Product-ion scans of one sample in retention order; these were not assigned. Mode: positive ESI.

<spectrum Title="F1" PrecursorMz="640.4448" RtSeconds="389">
<mz_values>125.068 133.091 179.188 217.100 283.246 283.271 366.147 555.248 559.419 559.650 560.422 561.427 602.489 637.301 637.513 637.595 638.496 640.445</mz_values>
<intensity_values>6 6 6 8 6 7 5 6 38 5 21 6 6 7 8 9 6 100</intensity_values>
</spectrum>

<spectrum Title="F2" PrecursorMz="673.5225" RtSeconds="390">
<mz_values>99.077 108.081 117.089 137.104 157.106 157.116 175.132 186.121 195.148 195.802 215.145 233.177 235.157 389.246 669.530 670.522 671.536 673.518</mz_values>
<intensity_values>18 22 76 32 17 20 80 22 35 17 18 36 20 24 17 47 37 100</intensity_values>
</spectrum>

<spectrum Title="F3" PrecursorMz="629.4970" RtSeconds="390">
<mz_values>87.039 101.094 115.111 153.122 173.156 183.169 214.154 233.175 241.212 345.249 368.290 622.433 626.322 626.616 627.397 627.482 627.550 629.497</mz_values>
<intensity_values>3 7 6 3 13 3 7 5 3 3 3 3 4 4 5 10 9 100</intensity_values>
</spectrum>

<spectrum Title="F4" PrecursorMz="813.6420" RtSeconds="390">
<mz_values>117.090 283.266 286.860 309.271 331.236 344.904 345.244 355.070 371.238 420.300 467.827 554.376 621.435 735.525 809.680 810.443 811.622 813.642</mz_values>
<intensity_values>8 7 5 6 6 5 4 7 6 5 6 6 4 9 5 5 27 100</intensity_values>
</spectrum>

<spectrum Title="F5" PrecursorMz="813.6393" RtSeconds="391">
<mz_values>101.094 186.125 215.148 267.178 286.860 307.248 365.134 438.286 467.309 503.123 525.352 554.872 679.459 735.517 769.681 810.693 811.624 813.641</mz_values>
<intensity_values>4 4 5 4 4 5 5 5 5 4 6 4 4 5 5 5 24 100</intensity_values>
</spectrum>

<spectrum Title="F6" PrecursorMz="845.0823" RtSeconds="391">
<mz_values>117.089 175.135 181.085 186.120 215.147 230.138 233.173 238.964 585.296 664.641 677.452 801.243 822.558 842.112 842.598 843.087 843.559 845.080</mz_values>
<intensity_values>3 3 5 4 3 3 5 4 3 5 3 3 3 9 8 4 11 100</intensity_values>
</spectrum>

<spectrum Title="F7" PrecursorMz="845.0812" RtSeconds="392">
<mz_values>157.099 161.132 175.135 179.128 197.107 244.161 427.210 474.385 482.810 563.359 621.424 678.566 679.501 687.817 842.609 843.106 843.568 845.082</mz_values>
<intensity_values>2 4 3 3 3 3 3 4 3 3 4 3 3 3 6 4 32 100</intensity_values>
</spectrum>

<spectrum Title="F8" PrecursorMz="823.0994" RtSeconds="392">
<mz_values>87.041 99.077 108.081 115.071 117.089 137.105 175.131 176.128 204.154 215.162 224.167 233.175 262.194 291.212 320.243 387.790 425.307 460.660</mz_values>
<intensity_values>21 42 46 29 100 56 70 17 26 18 31 68 34 62 25 17 24 19</intensity_values>
</spectrum>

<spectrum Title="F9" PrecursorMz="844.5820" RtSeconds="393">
<mz_values>117.093 147.045 206.137 244.171 331.258 389.251 442.953 447.291 563.376 679.467 808.295 840.654 841.091 841.661 842.099 842.603 843.060 844.581</mz_values>
<intensity_values>3 2 2 3 2 2 2 3 2 2 2 5 3 5 7 6 3 100</intensity_values>
</spectrum>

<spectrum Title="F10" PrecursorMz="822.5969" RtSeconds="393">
<mz_values>87.039 99.076 101.092 108.082 117.087 137.102 157.123 159.136 166.128 175.132 195.151 204.154 233.177 262.196 291.216 320.241 483.354 541.391</mz_values>
<intensity_values>28 19 22 20 81 17 29 26 17 100 18 45 72 42 62 16 16 21</intensity_values>
</spectrum>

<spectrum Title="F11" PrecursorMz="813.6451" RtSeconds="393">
<mz_values>99.076 175.127 234.179 355.073 381.952 438.287 441.296 496.336 525.862 554.375 554.867 613.405 680.479 698.476 735.518 809.685 811.623 813.641</mz_values>
<intensity_values>4 4 4 8 4 5 3 4 3 4 4 5 4 4 9 3 39 100</intensity_values>
</spectrum>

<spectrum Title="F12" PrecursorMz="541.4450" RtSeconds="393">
<mz_values>109.104 135.027 210.924 217.157 223.128 243.180 251.165 262.199 283.178 313.133 455.361 481.443 538.539 538.622 539.354 539.431 539.539 541.442</mz_values>
<intensity_values>8 8 7 9 10 10 8 9 8 10 8 9 14 18 7 19 16 100</intensity_values>
</spectrum>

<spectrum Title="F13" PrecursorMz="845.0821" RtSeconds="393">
<mz_values>99.076 117.088 175.131 505.355 534.383 563.395 680.465 835.573 838.438 840.677 841.581 841.667 842.100 842.574 842.710 843.112 843.567 845.083</mz_values>
<intensity_values>3 2 3 2 2 2 1 1 2 2 2 2 7 3 2 4 16 100</intensity_values>
</spectrum>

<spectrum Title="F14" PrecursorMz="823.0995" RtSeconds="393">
<mz_values>99.076 101.092 108.082 115.072 117.089 137.105 157.121 159.136 166.129 175.133 195.149 204.154 224.166 233.176 262.197 291.216 349.263 367.267</mz_values>
<intensity_values>31 27 42 26 92 43 72 29 64 100 31 41 22 98 42 88 39 16</intensity_values>
</spectrum>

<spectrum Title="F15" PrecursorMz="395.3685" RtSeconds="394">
<mz_values>105.067 119.081 133.095 145.097 159.114 160.119 161.130 173.131 199.149 264.901 275.273 315.310 337.114 348.145 354.371 393.211 393.298 395.372</mz_values>
<intensity_values>8 8 13 16 16 6 13 7 6 6 8 6 15 7 6 15 9 100</intensity_values>
</spectrum>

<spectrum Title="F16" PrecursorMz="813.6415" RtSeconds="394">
<mz_values>87.036 101.092 117.088 124.074 185.117 248.158 258.158 284.266 307.260 344.897 359.024 409.269 496.832 603.911 735.519 810.651 811.629 813.641</mz_values>
<intensity_values>3 3 5 3 3 3 3 3 9 5 4 4 3 3 4 3 45 100</intensity_values>
</spectrum>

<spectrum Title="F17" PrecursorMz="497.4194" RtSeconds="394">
<mz_values>101.054 137.007 139.066 239.114 311.279 366.147 381.806 419.283 426.788 463.259 475.426 476.400 494.564 494.605 495.119 495.376 495.552 497.418</mz_values>
<intensity_values>7 10 7 8 9 10 10 8 11 7 8 8 34 17 10 8 9 100</intensity_values>
</spectrum>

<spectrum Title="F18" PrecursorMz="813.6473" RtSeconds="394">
<mz_values>99.075 115.076 117.088 186.126 215.144 283.263 287.194 307.263 438.289 438.786 467.807 525.349 611.918 809.596 809.683 810.645 811.625 813.642</mz_values>
<intensity_values>3 3 5 3 4 5 3 4 3 3 3 3 3 4 6 3 38 100</intensity_values>
</spectrum>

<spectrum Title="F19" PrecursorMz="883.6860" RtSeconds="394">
<mz_values>144.092 217.103 218.105 222.136 233.185 309.267 310.276 426.374 474.357 539.829 668.967 696.497 823.588 880.686 880.736 881.478 881.586 883.683</mz_values>
<intensity_values>3 20 8 5 4 5 5 4 4 4 4 4 4 4 4 5 6 100</intensity_values>
</spectrum>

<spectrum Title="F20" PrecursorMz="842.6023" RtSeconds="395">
<mz_values>99.076 157.116 175.135 180.082 186.123 233.176 273.189 368.245 386.336 389.274 563.373 621.417 737.505 839.598 839.663 840.668 841.101 842.601</mz_values>
<intensity_values>20 16 11 14 25 10 16 10 12 10 15 17 20 10 100 96 17 35</intensity_values>
</spectrum>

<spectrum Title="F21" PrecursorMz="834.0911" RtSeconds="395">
<mz_values>101.093 117.087 157.103 175.129 186.123 215.146 233.175 244.167 273.189 302.206 331.227 360.253 389.249 447.295 505.335 563.381 621.418 679.472</mz_values>
<intensity_values>32 39 34 52 89 80 36 100 100 51 49 28 29 43 55 50 50 43</intensity_values>
</spectrum>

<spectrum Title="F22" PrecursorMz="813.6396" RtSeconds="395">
<mz_values>87.040 115.073 215.144 273.179 307.271 309.276 355.068 357.071 438.287 525.345 809.599 809.653 809.733 810.552 810.611 810.709 811.627 813.642</mz_values>
<intensity_values>8 3 4 4 4 6 4 4 4 4 5 5 6 4 5 4 60 100</intensity_values>
</spectrum>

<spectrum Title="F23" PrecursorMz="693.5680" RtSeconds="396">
<mz_values>101.093 115.071 137.106 166.129 175.133 215.148 233.173 312.213 361.289 387.258 447.300 642.382 655.384 690.505 691.501 691.547 691.786 693.563</mz_values>
<intensity_values>6 7 6 6 7 8 5 4 5 5 4 6 5 6 7 7 5 100</intensity_values>
</spectrum>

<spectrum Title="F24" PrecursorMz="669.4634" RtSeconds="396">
<mz_values>81.029 108.083 117.085 137.104 166.124 175.137 186.123 194.993 233.174 264.177 309.280 339.227 507.419 563.358 667.416 667.547 667.658 669.469</mz_values>
<intensity_values>9 15 9 10 16 12 12 13 19 10 26 16 20 13 10 80 11 100</intensity_values>
</spectrum>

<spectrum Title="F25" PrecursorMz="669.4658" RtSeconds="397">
<mz_values>108.083 117.086 137.099 157.118 166.129 175.130 215.152 233.173 272.696 309.280 339.225 349.255 411.364 507.414 666.535 667.402 667.546 669.469</mz_values>
<intensity_values>7 18 11 10 12 23 11 7 10 25 11 9 8 11 12 6 43 100</intensity_values>
</spectrum>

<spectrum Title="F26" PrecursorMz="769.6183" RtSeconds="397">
<mz_values>99.075 117.087 123.076 157.118 178.976 186.120 195.800 213.006 221.189 233.171 307.262 433.981 489.321 563.385 748.819 767.525 767.599 769.616</mz_values>
<intensity_values>4 5 4 4 4 4 5 4 4 5 5 4 4 4 4 5 62 100</intensity_values>
</spectrum>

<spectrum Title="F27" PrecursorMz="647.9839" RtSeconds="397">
<mz_values>108.074 115.110 117.086 173.148 175.130 187.093 233.183 251.186 251.893 272.122 279.187 283.263 284.266 305.150 337.106 392.319 479.232 645.471</mz_values>
<intensity_values>10 13 34 20 15 8 9 9 8 8 9 22 21 8 100 9 8 16</intensity_values>
</spectrum>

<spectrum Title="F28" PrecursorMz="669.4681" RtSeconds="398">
<mz_values>81.027 117.090 137.106 157.117 175.132 215.149 270.261 281.237 309.283 331.209 339.228 389.273 507.440 508.412 667.495 667.547 667.703 669.470</mz_values>
<intensity_values>8 18 10 9 12 10 6 6 8 6 14 7 11 9 11 80 7 100</intensity_values>
</spectrum>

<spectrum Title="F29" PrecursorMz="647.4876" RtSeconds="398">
<mz_values>115.072 115.108 117.084 173.155 175.129 235.129 266.245 283.257 309.307 327.232 337.106 367.321 369.370 507.147 644.599 645.450 645.643 647.486</mz_values>
<intensity_values>10 13 19 18 19 8 9 26 8 9 100 8 10 8 13 12 9 10</intensity_values>
</spectrum>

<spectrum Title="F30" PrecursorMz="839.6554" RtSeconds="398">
<mz_values>115.962 173.078 186.125 193.120 195.132 216.145 244.156 261.144 309.278 335.070 389.268 421.973 622.435 670.977 825.578 835.722 836.662 839.660</mz_values>
<intensity_values>4 6 7 3 3 4 4 4 5 4 4 6 5 4 4 4 4 100</intensity_values>
</spectrum>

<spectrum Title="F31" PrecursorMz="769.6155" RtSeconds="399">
<mz_values>117.088 164.988 195.804 215.149 227.131 233.174 267.090 284.266 309.280 573.928 621.431 667.024 668.534 765.573 766.533 766.588 767.599 769.617</mz_values>
<intensity_values>4 4 3 3 3 3 3 3 3 3 2 3 3 4 4 5 61 100</intensity_values>
</spectrum>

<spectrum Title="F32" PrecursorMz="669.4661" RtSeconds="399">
<mz_values>108.081 117.086 137.104 149.135 152.999 166.128 175.129 178.994 186.985 264.178 309.280 339.225 340.222 563.371 666.525 666.991 667.547 669.467</mz_values>
<intensity_values>15 8 6 4 6 7 17 5 5 7 18 14 7 5 7 12 50 100</intensity_values>
</spectrum>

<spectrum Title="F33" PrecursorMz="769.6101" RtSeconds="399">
<mz_values>99.075 175.144 182.977 194.993 283.261 284.264 307.271 435.282 483.356 765.527 765.593 765.633 766.600 767.601 769.615</mz_values>
<intensity_values>2 2 2 3 2 2 2 4 2 3 5 2 2 50 100</intensity_values>
</spectrum>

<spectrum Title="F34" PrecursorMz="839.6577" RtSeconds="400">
<mz_values>149.091 173.079 189.956 215.143 227.205 244.169 247.151 310.287 444.251 543.405 554.202 554.879 659.178 659.411 835.705 836.705 837.704 839.655</mz_values>
<intensity_values>2 3 2 5 4 4 3 5 2 2 2 2 2 3 5 3 3 100</intensity_values>
</spectrum>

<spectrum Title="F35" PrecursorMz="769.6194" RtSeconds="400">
<mz_values>115.072 137.107 175.128 194.989 197.009 229.005 234.837 259.849 279.868 283.267 284.267 302.709 307.256 765.597 765.682 766.583 767.603 769.614</mz_values>
<intensity_values>2 4 3 2 3 2 2 2 2 2 3 2 2 5 2 5 35 100</intensity_values>
</spectrum>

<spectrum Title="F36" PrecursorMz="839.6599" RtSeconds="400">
<mz_values>117.078 137.104 173.078 176.793 227.201 310.280 374.749 464.389 554.379 599.406 624.464 835.702 836.611 836.939 837.467 837.576 837.710 839.656</mz_values>
<intensity_values>2 4 4 2 5 2 3 2 2 2 2 2 2 2 2 3 4 100</intensity_values>
</spectrum>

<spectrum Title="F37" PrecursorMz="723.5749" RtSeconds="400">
<mz_values>262.253 280.267 439.204 495.261 496.268 551.330 552.328 607.391 608.394 663.451 664.455 665.468 685.432 686.435 708.584 721.543 721.591 723.577</mz_values>
<intensity_values>12 13 13 26 18 24 10 37 15 65 19 17 17 15 15 16 12 100</intensity_values>
</spectrum>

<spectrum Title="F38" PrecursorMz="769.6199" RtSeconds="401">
<mz_values>166.130 180.980 197.008 214.006 229.007 307.265 309.281 425.211 499.187 543.377 663.460 756.826 765.577 765.659 766.579 767.603 767.696 769.616</mz_values>
<intensity_values>2 1 1 2 2 2 2 1 2 1 2 1 4 2 8 21 2 100</intensity_values>
</spectrum>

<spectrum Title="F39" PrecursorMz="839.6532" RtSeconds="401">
<mz_values>87.039 171.128 175.133 227.201 233.181 309.273 315.299 480.331 506.864 523.205 749.922 750.019 755.414 835.726 836.689 837.705 837.790 839.658</mz_values>
<intensity_values>2 2 5 3 3 6 2 2 2 2 2 2 2 4 4 2 2 100</intensity_values>
</spectrum>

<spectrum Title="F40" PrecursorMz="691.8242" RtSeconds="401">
<mz_values>108.083 117.086 137.103 166.128 175.133 185.113 215.152 233.172 244.159 289.211 309.284 331.214 389.249 425.312 447.287 677.467 679.470 689.525</mz_values>
<intensity_values>42 63 23 46 100 23 40 52 58 23 70 23 28 23 36 30 40 59</intensity_values>
</spectrum>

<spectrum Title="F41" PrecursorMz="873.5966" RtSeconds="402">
<mz_values>111.115 125.071 205.059 215.139 309.273 369.158 444.258 447.319 505.297 658.391 798.552 822.565 869.664 870.670 871.127 871.593 871.688 873.602</mz_values>
<intensity_values>4 5 4 4 10 4 4 5 4 4 5 5 7 10 5 6 12 100</intensity_values>
</spectrum>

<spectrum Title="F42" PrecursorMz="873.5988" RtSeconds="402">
<mz_values>99.071 186.121 193.037 302.208 309.281 447.291 621.427 737.507 817.652 834.974 853.581 862.601 869.741 870.108 871.584 871.632 871.694 873.602</mz_values>
<intensity_values>3 3 3 3 11 6 3 3 3 5 3 4 5 3 3 10 6 100</intensity_values>
</spectrum>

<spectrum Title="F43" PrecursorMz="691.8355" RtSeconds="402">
<mz_values>81.069 87.037 99.076 108.083 115.068 117.087 166.124 175.129 215.149 216.158 233.174 313.201 447.302 505.336 621.419 622.422 679.458 689.519</mz_values>
<intensity_values>23 40 47 63 28 56 100 52 30 23 25 22 26 35 29 39 35 45</intensity_values>
</spectrum>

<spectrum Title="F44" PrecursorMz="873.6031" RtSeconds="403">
<mz_values>115.963 139.110 157.100 175.130 215.147 224.171 273.188 302.208 309.280 353.126 357.069 453.244 622.026 865.013 871.125 871.626 871.683 873.600</mz_values>
<intensity_values>3 3 5 3 6 3 7 4 7 3 3 3 3 3 7 13 4 100</intensity_values>
</spectrum>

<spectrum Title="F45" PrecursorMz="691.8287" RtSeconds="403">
<mz_values>108.083 115.072 137.105 157.123 166.124 175.133 177.119 195.146 195.802 227.201 233.172 244.167 253.186 329.257 447.294 505.332 563.376 689.513</mz_values>
<intensity_values>83 61 53 35 100 55 49 69 50 49 87 40 40 37 52 37 37 37</intensity_values>
</spectrum>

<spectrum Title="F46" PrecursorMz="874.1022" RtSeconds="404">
<mz_values>175.126 185.110 244.167 309.282 389.250 447.290 505.320 621.430 679.464 737.497 847.168 853.580 871.124 871.631 871.695 872.128 872.591 874.100</mz_values>
<intensity_values>5 2 3 7 3 3 3 4 3 3 3 2 11 9 6 4 24 100</intensity_values>
</spectrum>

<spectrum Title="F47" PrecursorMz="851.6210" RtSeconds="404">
<mz_values>87.039 101.093 108.082 115.069 117.086 137.105 157.125 173.119 175.130 195.146 204.156 232.165 233.176 262.197 291.221 320.236 349.259 367.272</mz_values>
<intensity_values>19 43 23 39 56 38 36 18 70 23 21 19 100 64 27 45 25 26</intensity_values>
</spectrum>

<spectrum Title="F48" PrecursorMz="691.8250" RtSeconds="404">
<mz_values>99.078 101.092 108.083 117.088 157.110 166.128 175.134 195.148 215.152 215.816 233.175 235.163 273.179 311.293 331.234 389.251 447.294 689.504</mz_values>
<intensity_values>21 36 58 100 34 66 46 60 53 25 44 28 22 25 24 27 23 34</intensity_values>
</spectrum>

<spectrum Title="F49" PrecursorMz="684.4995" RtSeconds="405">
<mz_values>87.040 101.092 108.082 115.073 117.087 137.106 157.123 159.134 166.126 175.129 176.135 224.174 233.170 234.180 309.279 349.259 681.561 682.570</mz_values>
<intensity_values>54 28 100 56 61 34 31 21 23 58 27 29 70 27 27 25 93 77</intensity_values>
</spectrum>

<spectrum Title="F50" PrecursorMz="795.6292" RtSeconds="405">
<mz_values>117.090 137.106 175.127 186.112 227.197 283.256 312.240 341.131 371.251 424.381 427.316 427.802 751.750 786.353 791.717 793.536 793.647 795.632</mz_values>
<intensity_values>6 3 8 3 12 4 3 3 4 3 3 4 5 4 4 4 3 100</intensity_values>
</spectrum>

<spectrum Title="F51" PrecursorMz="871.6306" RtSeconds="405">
<mz_values>101.107 115.084 157.116 175.130 186.123 265.125 273.183 291.228 302.204 389.255 431.082 505.340 564.352 622.426 735.466 853.577 868.501 871.640</mz_values>
<intensity_values>34 37 43 63 43 30 60 34 32 29 40 31 37 30 36 30 35 100</intensity_values>
</spectrum>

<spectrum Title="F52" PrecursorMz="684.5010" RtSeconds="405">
<mz_values>87.037 99.078 101.094 108.082 115.073 117.088 118.091 137.104 157.122 166.125 173.156 175.130 195.152 215.165 233.175 307.258 681.552 682.570</mz_values>
<intensity_values>17 14 18 51 23 100 20 33 13 20 10 75 10 13 33 19 29 33</intensity_values>
</spectrum>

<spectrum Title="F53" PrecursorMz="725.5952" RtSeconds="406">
<mz_values>117.087 133.084 309.283 439.195 495.271 496.255 551.328 552.336 607.387 608.400 663.456 664.461 665.458 685.445 686.448 722.550 723.572 725.588</mz_values>
<intensity_values>4 4 3 5 7 4 14 6 16 6 25 17 6 8 3 6 32 100</intensity_values>
</spectrum>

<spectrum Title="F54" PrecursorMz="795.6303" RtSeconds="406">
<mz_values>117.090 153.130 175.134 204.162 227.200 233.172 283.262 291.215 307.264 342.715 383.260 480.841 485.296 496.371 613.504 641.372 729.024 795.629</mz_values>
<intensity_values>3 2 12 2 7 8 6 4 3 2 2 3 3 3 2 2 2 100</intensity_values>
</spectrum>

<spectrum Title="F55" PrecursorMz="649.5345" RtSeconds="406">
<mz_values>157.083 213.011 215.065 231.150 243.009 291.173 299.275 309.134 337.106 338.108 359.215 379.165 382.354 613.563 632.432 647.410 647.508 649.532</mz_values>
<intensity_values>5 3 4 4 4 3 4 3 100 12 4 3 4 4 3 5 14 78</intensity_values>
</spectrum>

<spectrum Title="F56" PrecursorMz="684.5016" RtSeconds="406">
<mz_values>87.039 99.074 101.089 108.083 115.071 117.088 137.104 157.117 166.125 175.132 176.132 204.155 233.175 291.216 349.265 680.541 681.565 682.577</mz_values>
<intensity_values>12 14 17 43 29 100 28 10 31 62 10 25 34 19 12 14 41 27</intensity_values>
</spectrum>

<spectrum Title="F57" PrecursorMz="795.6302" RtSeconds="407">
<mz_values>115.072 117.086 124.082 137.105 175.130 183.173 186.127 191.123 227.199 245.144 255.124 267.155 309.272 310.274 791.681 792.732 793.597 795.630</mz_values>
<intensity_values>2 5 2 4 3 2 2 2 6 2 2 2 5 2 3 2 3 100</intensity_values>
</spectrum>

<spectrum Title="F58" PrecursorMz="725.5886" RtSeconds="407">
<mz_values>117.089 166.128 283.262 422.361 495.260 551.329 552.332 607.389 608.367 608.411 663.449 664.454 665.462 685.431 686.429 706.802 723.578 725.589</mz_values>
<intensity_values>2 3 3 2 4 9 2 5 2 2 20 15 2 8 3 2 12 100</intensity_values>
</spectrum>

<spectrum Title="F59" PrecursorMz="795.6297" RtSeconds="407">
<mz_values>108.083 115.065 124.087 162.069 173.116 227.195 227.807 234.177 268.116 291.212 310.273 513.411 597.069 699.994 735.607 791.713 793.616 795.633</mz_values>
<intensity_values>4 2 2 2 2 6 2 3 2 2 3 2 2 2 3 2 3 100</intensity_values>
</spectrum>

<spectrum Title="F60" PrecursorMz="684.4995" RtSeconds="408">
<mz_values>101.093 108.082 115.072 117.087 137.104 166.126 175.131 176.139 185.134 195.147 224.170 233.174 234.175 262.196 483.350 541.396 681.557 682.560</mz_values>
<intensity_values>15 41 43 88 78 33 100 17 30 27 31 90 23 19 16 27 71 33</intensity_values>
</spectrum>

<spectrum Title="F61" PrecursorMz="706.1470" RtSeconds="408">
<mz_values>87.038 99.073 115.071 117.087 175.131 186.128 195.143 227.206 233.162 233.192 271.196 283.263 365.141 379.242 447.287 680.474 703.495 706.150</mz_values>
<intensity_values>9 9 7 15 20 7 8 9 8 7 9 63 26 7 7 7 15 100</intensity_values>
</spectrum>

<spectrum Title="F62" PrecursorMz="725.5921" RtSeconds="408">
<mz_values>117.087 267.117 283.261 439.208 440.207 551.338 552.335 607.397 608.401 663.450 664.457 665.448 685.439 686.433 721.477 722.555 723.599 725.590</mz_values>
<intensity_values>2 2 2 2 2 5 4 5 3 18 12 2 5 3 2 4 5 100</intensity_values>
</spectrum>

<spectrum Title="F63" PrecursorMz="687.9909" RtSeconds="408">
<mz_values>79.059 81.027 99.077 108.082 115.074 117.088 137.104 157.118 166.129 173.153 175.130 186.128 215.146 233.177 273.189 291.219 685.432 686.436</mz_values>
<intensity_values>23 17 64 81 31 100 63 38 33 28 64 20 20 62 28 19 23 32</intensity_values>
</spectrum>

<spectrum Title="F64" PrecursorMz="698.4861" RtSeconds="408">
<mz_values>117.088 175.131 186.123 247.833 248.167 283.261 302.717 380.248 409.264 438.287 438.793 447.304 467.305 505.335 525.352 554.369 563.376 698.486</mz_values>
<intensity_values>14 11 20 16 12 11 10 13 15 18 14 14 13 10 10 20 12 100</intensity_values>
</spectrum>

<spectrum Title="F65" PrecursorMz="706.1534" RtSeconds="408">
<mz_values>81.025 117.088 175.134 186.134 227.202 252.153 283.264 284.273 325.217 365.138 425.304 438.291 679.448 681.792 702.954 703.348 704.497 706.147</mz_values>
<intensity_values>9 27 33 8 18 8 91 18 15 38 8 9 10 8 9 12 9 100</intensity_values>
</spectrum>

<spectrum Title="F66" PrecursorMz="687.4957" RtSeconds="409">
<mz_values>81.027 87.038 99.077 101.092 108.083 115.073 115.108 117.088 137.105 157.121 166.127 173.150 175.133 224.168 233.176 243.178 291.214 685.434</mz_values>
<intensity_values>17 13 22 18 26 29 20 100 38 26 22 13 85 14 62 20 16 31</intensity_values>
</spectrum>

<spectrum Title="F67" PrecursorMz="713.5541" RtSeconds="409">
<mz_values>108.083 166.128 175.129 195.094 204.016 214.140 273.186 500.355 505.336 508.335 544.498 564.376 646.831 674.411 710.657 711.580 711.810 713.559</mz_values>
<intensity_values>5 13 5 5 4 5 5 4 5 4 4 7 5 5 5 14 7 100</intensity_values>
</spectrum>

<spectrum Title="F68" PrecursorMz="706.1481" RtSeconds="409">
<mz_values>108.083 117.087 137.106 175.129 227.199 233.183 247.834 283.262 284.266 365.131 395.158 445.265 467.306 496.325 703.506 704.543 704.626 706.145</mz_values>
<intensity_values>10 20 13 15 12 8 7 57 16 33 6 10 7 9 11 8 7 100</intensity_values>
</spectrum>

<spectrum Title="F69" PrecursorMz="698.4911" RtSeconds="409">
<mz_values>175.131 244.164 267.177 305.873 351.228 409.267 409.774 437.283 438.294 447.305 467.306 496.336 505.331 554.880 563.375 603.406 695.560 698.484</mz_values>
<intensity_values>8 9 15 10 9 11 10 7 8 7 16 20 9 10 15 11 11 100</intensity_values>
</spectrum>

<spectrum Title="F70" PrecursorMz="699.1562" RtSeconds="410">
<mz_values>81.027 117.089 157.121 175.134 186.125 215.147 244.163 247.828 267.177 283.263 380.240 409.770 438.288 438.797 467.317 496.333 554.872 697.536</mz_values>
<intensity_values>38 59 42 50 38 61 48 59 58 100 39 52 59 42 36 79 37 37</intensity_values>
</spectrum>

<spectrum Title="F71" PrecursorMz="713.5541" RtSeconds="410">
<mz_values>117.087 166.129 175.129 214.153 215.146 224.172 233.175 244.166 249.066 273.194 283.173 323.266 375.181 711.141 711.424 711.607 711.833 713.554</mz_values>
<intensity_values>6 5 4 4 4 4 6 5 4 4 3 4 4 8 4 10 5 100</intensity_values>
</spectrum>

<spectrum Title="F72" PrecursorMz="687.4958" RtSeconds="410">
<mz_values>87.037 108.081 115.070 115.110 117.088 166.126 173.150 175.132 195.152 204.153 214.153 233.175 291.217 309.282 349.256 483.352 685.434 685.517</mz_values>
<intensity_values>21 24 18 16 100 39 22 76 15 18 20 31 24 15 18 21 34 17</intensity_values>
</spectrum>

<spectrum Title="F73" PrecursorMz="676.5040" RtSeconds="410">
<mz_values>115.073 115.108 117.086 137.105 173.154 175.131 233.159 291.215 309.274 310.164 337.104 338.103 357.111 365.137 365.175 392.957 650.299 663.461</mz_values>
<intensity_values>19 20 32 11 18 29 13 11 10 10 65 26 12 100 10 12 10 10</intensity_values>
</spectrum>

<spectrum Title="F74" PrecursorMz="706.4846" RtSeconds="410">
<mz_values>99.078 115.072 117.087 157.124 166.130 173.153 175.130 186.122 227.202 233.174 261.132 267.180 283.262 284.267 365.136 366.139 704.833 706.482</mz_values>
<intensity_values>8 6 5 5 8 6 14 8 9 7 5 8 48 7 20 6 9 100</intensity_values>
</spectrum>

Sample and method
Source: Homo sapiens
Mass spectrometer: maXis
Sample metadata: clinical group: healthy; material: skin
Title: DrugMetabolism
